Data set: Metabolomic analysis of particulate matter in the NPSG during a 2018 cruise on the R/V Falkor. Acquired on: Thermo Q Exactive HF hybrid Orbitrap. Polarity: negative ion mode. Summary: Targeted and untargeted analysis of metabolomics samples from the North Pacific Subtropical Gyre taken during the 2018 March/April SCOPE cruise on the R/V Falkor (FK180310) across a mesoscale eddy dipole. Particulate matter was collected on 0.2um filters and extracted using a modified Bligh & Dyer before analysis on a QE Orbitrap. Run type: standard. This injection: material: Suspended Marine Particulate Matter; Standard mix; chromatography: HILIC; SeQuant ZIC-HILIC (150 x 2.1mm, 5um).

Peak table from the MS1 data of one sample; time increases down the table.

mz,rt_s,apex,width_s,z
87.008,229,4.0e5,98,-
140.968,229,1.3e5,28,-
136.034,229,1.3e5,12,-
277.130,230,7.0e5,178,-
266.090,230,5.7e5,22,-
60.979,230,1.6e5,11,-
145.051,230,8.6e5,6,-
92.024,230,8.4e5,8,-
163.062,230,6.9e5,4,-
82.029,230,6.0e5,9,-
136.051,230,5.8e5,7,-
81.045,230,5.6e5,13,-
171.067,230,5.3e5,7,-
150.066,230,5.1e5,7,-
148.051,230,5.0e5,5,-
138.066,230,4.8e5,6,-
157.051,230,4.5e5,7,-
186.078,230,4.5e5,6,-
159.066,230,4.1e5,9,-
175.062,230,4.1e5,6,-
288.072,230,3.5e5,18,-
189.077,230,2.5e5,10,-
100.039,230,2.0e5,42,-
97.040,230,1.9e5,9,-
121.040,230,1.5e5,25,-
263.114,230,1.2e5,11,-
249.970,231,2.4e5,45,-
72.992,231,1.4e5,6,-
239.140,231,1.2e5,11,-
302.066,232,1.3e5,21,-
306.070,233,2.8e5,24,-
329.086,233,2.1e5,19,-
69.008,233,1.7e5,9,-
61.009,233,1.7e5,42,-
243.088,233,1.3e5,22,-
303.145,233,1.3e5,13,-
247.119,233,1.3e5,29,-
291.145,234,3.0e5,28,-
60.967,235,3.3e5,9,-
391.198,235,1.8e5,8,-
